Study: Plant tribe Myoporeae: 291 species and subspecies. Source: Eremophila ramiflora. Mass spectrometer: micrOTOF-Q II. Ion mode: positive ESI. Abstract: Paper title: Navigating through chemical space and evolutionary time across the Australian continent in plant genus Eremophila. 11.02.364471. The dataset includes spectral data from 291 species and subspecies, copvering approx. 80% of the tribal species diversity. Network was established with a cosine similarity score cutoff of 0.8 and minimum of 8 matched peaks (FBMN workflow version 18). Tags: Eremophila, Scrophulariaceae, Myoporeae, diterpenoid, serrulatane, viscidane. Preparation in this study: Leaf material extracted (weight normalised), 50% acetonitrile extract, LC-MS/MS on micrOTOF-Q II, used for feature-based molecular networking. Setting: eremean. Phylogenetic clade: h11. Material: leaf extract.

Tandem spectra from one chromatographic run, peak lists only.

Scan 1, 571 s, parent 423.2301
{"mz": [319.2253,301.2160,255.2086,107.0849,95.0858,273.2214,121.1006,135.1150,81.0693,109.1015],
 "abundance": [100,97,45,40,39,33,33,33,27,27]}

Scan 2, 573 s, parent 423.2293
{"mz": [319.2269,301.2164,255.2086,273.2199,109.1020,147.1164,95.0846,161.1326,107.0858,302.2121],
 "abundance": [100,94,40,39,33,33,33,26,25,24]}

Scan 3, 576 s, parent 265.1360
{"mz": [83.0478,167.0710,125.0629,110.0235,95.0131,121.0650,165.0936,84.0520,107.0451,147.0753],
 "abundance": [100,37,28,21,16,12,11,10,10,7]}

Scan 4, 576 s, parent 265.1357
{"mz": [83.0493,125.0596,167.0709,110.0215,81.0694,95.0120,137.0952,79.0521,121.0630,107.0500],
 "abundance": [100,55,47,23,15,14,11,11,9,8]}

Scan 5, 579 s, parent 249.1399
{"mz": [95.0132,147.0807,83.0484,96.0142,85.0643,119.0826,81.0695,129.0683,117.0713,71.0488],
 "abundance": [100,36,30,13,12,11,9,9,8,7]}

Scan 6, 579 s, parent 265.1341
{"mz": [83.0486,147.0787,167.0703,95.0121,125.0590,119.0880,107.0496,81.0696,79.0603,95.0451],
 "abundance": [100,83,59,40,40,16,12,11,9,9]}

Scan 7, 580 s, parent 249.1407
{"mz": [95.0130,147.0799,83.0514,93.0712,121.1002,129.0701,119.0832,91.0532,147.1179,85.0620],
 "abundance": [100,36,21,17,15,14,13,9,9,6]}

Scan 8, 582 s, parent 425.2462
{"mz": [119.0844,107.0857,123.1164,135.1169,145.1009,303.2292,121.1014,93.0706,109.1003,159.1169],
 "abundance": [100,83,70,68,61,57,56,51,49,47]}

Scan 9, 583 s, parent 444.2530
{"mz": [287.2008,119.0846,165.0911,145.1005,247.1671,183.0999,305.2075,305.2371,159.1152,123.1162],
 "abundance": [100,83,49,46,41,41,39,38,36,35]}

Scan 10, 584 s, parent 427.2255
{"mz": [119.0849,123.1166,107.0863,145.1030,287.2004,137.0945,165.0912,159.1179,135.1167,127.1110],
 "abundance": [100,58,57,52,50,48,46,44,39,37]}

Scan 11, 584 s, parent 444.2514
{"mz": [287.1990,119.0855,305.2114,145.1010,165.0918,247.1686,159.1172,107.0839,137.0958,127.1118],
 "abundance": [100,53,37,30,29,28,27,26,23,23]}

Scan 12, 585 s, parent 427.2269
{"mz": [119.0847,107.0851,123.1173,145.0996,287.2010,127.1117,159.1166,133.1021,147.1166,95.0857],
 "abundance": [100,58,58,56,53,48,46,41,39,37]}

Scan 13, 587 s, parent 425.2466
{"mz": [123.1180,107.0848,119.0862,135.1167,303.2315,145.1003,121.1020,285.2217,147.1164,267.2126],
 "abundance": [100,92,73,68,66,60,56,54,51,48]}

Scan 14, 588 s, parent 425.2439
{"mz": [123.1161,285.2195,303.2329,267.2072,133.1013,95.0858,119.0861,135.1149,121.1010,145.1035],
 "abundance": [100,65,63,54,49,44,43,42,36,35]}

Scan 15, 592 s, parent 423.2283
{"mz": [123.1161,303.2305,267.2097,285.2242,147.1166,95.0849,161.1310,145.1019,135.1177,173.1329],
 "abundance": [100,92,79,75,46,42,41,40,39,38]}

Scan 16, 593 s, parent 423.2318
{"mz": [123.1170,303.2336,285.2206,267.2090,133.1009,135.1158,107.0839,95.0853,109.1008,173.1328],
 "abundance": [100,94,81,67,54,52,48,44,39,39]}

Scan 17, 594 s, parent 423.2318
{"mz": [123.1170,303.2316,267.2110,285.2172,161.1310,135.1155,147.1168,107.0841,95.0870,149.1313],
 "abundance": [100,81,76,67,48,46,40,39,37,36]}

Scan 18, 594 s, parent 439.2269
{"mz": [317.2103,299.2001,318.2119,335.2250,253.1942,271.2068,289.2102,319.2249,95.0829,123.1154],
 "abundance": [100,40,34,31,17,17,17,16,15,15]}

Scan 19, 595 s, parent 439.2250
{"mz": [317.2112,299.2000,335.2202,318.2142,95.0853,119.0832,289.2144,133.1032,173.1346,109.1013],
 "abundance": [100,44,33,21,21,20,18,18,17,17]}

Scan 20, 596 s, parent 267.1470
{"mz": [95.0128,121.1031,165.0882,147.0775,83.0503,85.0648,119.0838,193.0903,79.0512,107.0867],
 "abundance": [100,38,24,16,12,10,10,9,8,8]}

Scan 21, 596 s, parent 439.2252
{"mz": [317.2092,299.1981,335.2179,271.1984,289.2210,135.1139,318.2138,119.0828,161.1339,121.0997],
 "abundance": [100,49,23,23,20,20,20,20,19,17]}

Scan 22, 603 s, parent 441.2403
{"mz": [119.0856,301.2185,159.1162,133.1013,147.1157,121.1018,283.2029,319.2258,135.1154,173.1302],
 "abundance": [100,69,54,50,45,44,38,38,38,37]}

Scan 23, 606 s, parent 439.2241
{"mz": [299.1988,119.0844,301.2153,147.1144,317.2080,109.1014,133.1017,165.1272,123.1175,199.1443],
 "abundance": [100,84,81,55,51,49,48,47,45,43]}

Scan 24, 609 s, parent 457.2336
{"mz": [301.2143,319.2277,317.2079,283.2039,423.2357,335.2189,107.0868,133.1020,109.0999,255.2117],
 "abundance": [100,82,78,37,35,28,26,23,21,20]}

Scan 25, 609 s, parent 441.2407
{"mz": [301.2148,283.2058,319.2253,255.2093,107.0854,149.1321,135.1156,121.1007,302.2177,273.2200],
 "abundance": [100,48,46,42,32,26,24,24,22,22]}

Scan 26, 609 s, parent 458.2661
{"mz": [301.2180,319.2231,283.2063,320.2332,423.2377,317.2144,273.2251,255.2099,302.2195,291.2277],
 "abundance": [100,89,35,29,21,18,16,16,15,14]}

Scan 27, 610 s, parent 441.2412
{"mz": [301.2160,283.2048,319.2273,255.2099,121.1004,107.0855,95.0858,273.2215,147.1167,302.2181],
 "abundance": [100,58,40,38,28,27,25,25,23,22]}

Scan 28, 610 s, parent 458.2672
{"mz": [301.2153,319.2245,317.2136,255.2118,283.2076,423.2380,320.2274,302.2228,291.2321,273.2296],
 "abundance": [100,100,25,24,24,21,19,19,17,15]}

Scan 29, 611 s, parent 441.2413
{"mz": [301.2152,283.2044,319.2265,255.2101,273.2212,107.0859,135.1162,149.1317,302.2199,121.1012],
 "abundance": [100,48,41,34,23,21,19,19,18,18]}

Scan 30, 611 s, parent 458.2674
{"mz": [319.2261,301.2148,283.2041,302.2197,273.2200,320.2276,317.2092,255.2109,121.1015,423.2354],
 "abundance": [100,100,42,25,22,20,19,17,16,15]}

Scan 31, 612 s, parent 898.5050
{"mz": [441.2480,458.2739,442.2506,459.2738,443.2529,423.2363],
 "abundance": [100,37,24,11,4,3]}

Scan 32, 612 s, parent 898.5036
{"mz": [441.2477,458.2737,442.2508,459.2760,443.2549],
 "abundance": [100,40,23,12,4]}

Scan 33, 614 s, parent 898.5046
{"mz": [441.2477,458.2740,442.2503,459.2762,423.2339],
 "abundance": [100,39,24,10,4]}

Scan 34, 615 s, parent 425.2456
{"mz": [303.2305,123.1174,95.0847,321.2412,109.1015,121.1004,285.2213,135.1160,107.0859,81.0699],
 "abundance": [100,65,62,46,40,37,37,35,35,33]}

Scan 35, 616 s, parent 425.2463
{"mz": [303.2307,123.1161,95.0849,109.1014,285.2202,321.2414,93.0715,107.0862,81.0693,121.1008],
 "abundance": [100,72,65,60,47,42,39,39,38,38]}

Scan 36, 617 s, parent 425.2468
{"mz": [303.2313,123.1168,95.0857,107.0858,121.1009,81.0688,285.2209,321.2412,109.0996,133.1003],
 "abundance": [100,77,68,61,46,45,40,40,31,27]}

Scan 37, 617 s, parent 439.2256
{"mz": [301.2151,283.2049,319.2251,95.0851,317.2098,335.2220,109.1006,107.0844,121.1003,173.1321],
 "abundance": [100,52,45,37,35,32,29,28,27,24]}

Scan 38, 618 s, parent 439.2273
{"mz": [301.2170,317.2070,283.2043,319.2250,121.1026,299.2016,255.2117,107.0875,123.1169,93.0692],
 "abundance": [100,84,55,54,45,44,40,36,36,35]}

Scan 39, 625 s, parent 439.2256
{"mz": [317.2084,299.2012,335.2221,159.1184,318.2108,271.2064,93.0694,107.0858,123.1182,121.0994],
 "abundance": [100,42,37,31,31,26,25,25,25,24]}

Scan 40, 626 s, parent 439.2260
{"mz": [317.2103,299.1985,335.2206,318.2136,123.1166,271.2064,107.0846,253.1962,289.2111,231.1344],
 "abundance": [100,67,46,43,39,34,33,28,26,25]}

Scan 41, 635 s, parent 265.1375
{"mz": [95.0132,83.0482,119.0845,165.0856,147.0813,81.0692,109.1067,95.0816,137.0955,91.0532],
 "abundance": [100,53,17,16,11,10,10,8,8,8]}

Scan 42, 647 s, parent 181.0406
{"mz": [107.0483,77.0368,79.0536,139.0371,135.0432,105.0416,83.0466,95.0456,108.0516,137.0262],
 "abundance": [100,59,34,18,14,13,11,10,7,6]}

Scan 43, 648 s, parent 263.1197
{"mz": [133.0647,161.0605,105.0703,147.0807,93.0704,131.0866,91.0539,79.0519,107.0495,157.0977],
 "abundance": [100,92,58,52,49,39,34,33,31,30]}

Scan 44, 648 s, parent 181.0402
{"mz": [107.0490,77.0385,79.0526,139.0380,108.0608,135.0446,83.0478,97.0279,111.0425,122.0264],
 "abundance": [100,47,22,12,10,10,9,6,5,4]}

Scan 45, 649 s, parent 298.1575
{"mz": [163.0395,181.0484,139.0399,135.0441,85.0661,107.0473,161.0589,133.0644,111.0428,164.0428],
 "abundance": [100,94,83,28,23,22,14,13,12,12]}

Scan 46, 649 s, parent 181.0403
{"mz": [107.0492,77.0377,79.0546,95.0498,135.0442,108.0514,105.0453,139.0362,111.0433,121.0337],
 "abundance": [100,46,27,13,8,8,7,7,7,6]}

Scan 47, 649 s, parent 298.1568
{"mz": [163.0373,181.0475,139.0396,135.0444,161.0579,85.0654,107.0481,164.0415,182.0553,133.0632],
 "abundance": [100,72,49,30,19,16,15,12,10,10]}

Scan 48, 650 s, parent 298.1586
{"mz": [163.0396,139.0390,181.0476,135.0460,182.0496,107.0470,153.0554,85.0647,105.0701,161.0561],
 "abundance": [100,55,54,28,15,14,11,9,9,8]}

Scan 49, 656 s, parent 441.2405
{"mz": [301.2174,133.1022,119.0849,123.1171,147.1163,261.1849,107.0843,121.1017,151.1113,283.2018],
 "abundance": [100,42,37,33,33,32,28,28,25,23]}

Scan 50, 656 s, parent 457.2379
{"mz": [301.2166,283.2058,317.2061,261.1866,319.2206,302.2310,119.0851,133.1006,299.1947,151.1105],
 "abundance": [100,29,26,24,23,22,22,22,21,20]}

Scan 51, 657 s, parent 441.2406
{"mz": [301.2160,119.0852,123.1170,147.1177,261.1841,151.1124,107.0846,179.1075,133.1015,121.1000],
 "abundance": [100,36,31,29,29,21,20,20,19,19]}

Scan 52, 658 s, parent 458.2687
{"mz": [301.2160,119.0831,319.2245,283.2031,302.2173,261.1844,123.1163,121.1019,133.1013,127.1108],
 "abundance": [100,26,25,24,20,20,19,19,17,15]}

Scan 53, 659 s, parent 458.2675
{"mz": [301.2163,283.2074,261.1869,119.0846,302.2182,319.2256,127.1139,179.1055,123.1143,145.1005],
 "abundance": [100,30,25,23,23,18,15,15,14,13]}

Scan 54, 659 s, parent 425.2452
{"mz": [121.1013,95.0851,123.1178,81.0695,109.1007,93.0699,107.0859,149.0955,119.0848,303.2314],
 "abundance": [100,82,70,69,65,62,53,47,44,43]}

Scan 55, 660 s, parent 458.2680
{"mz": [301.2149,283.2055,261.1844,123.1172,302.2173,127.1116,319.2265,265.1963,119.0867,133.1008],
 "abundance": [100,25,23,18,16,14,14,12,12,11]}

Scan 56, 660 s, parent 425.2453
{"mz": [121.1009,123.1148,95.0857,109.1006,107.0842,93.0682,81.0687,135.1161,137.1303,161.1306],
 "abundance": [100,77,67,60,58,55,50,44,40,39]}

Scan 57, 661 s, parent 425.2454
{"mz": [121.1000,123.1160,107.0866,109.1003,95.0868,119.0851,81.0695,149.0961,303.2349,135.1171],
 "abundance": [100,81,66,55,54,48,47,46,45,44]}

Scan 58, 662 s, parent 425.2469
{"mz": [121.1006,95.0870,81.0690,123.1168,107.0852,109.1005,93.0698,149.0952,119.0835,133.1021],
 "abundance": [100,92,82,77,68,67,53,44,37,36]}

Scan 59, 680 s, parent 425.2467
{"mz": [135.1167,163.1118,107.0840,285.2200,245.1888,123.1169,119.0863,161.1347,133.1014,153.1265],
 "abundance": [100,87,83,81,68,67,66,60,58,58]}

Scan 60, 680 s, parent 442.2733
{"mz": [285.2177,181.1199,245.1887,163.1122,127.1120,153.1270,135.1171,121.0989,125.0967,123.1180],
 "abundance": [100,81,60,53,48,45,45,41,40,38]}
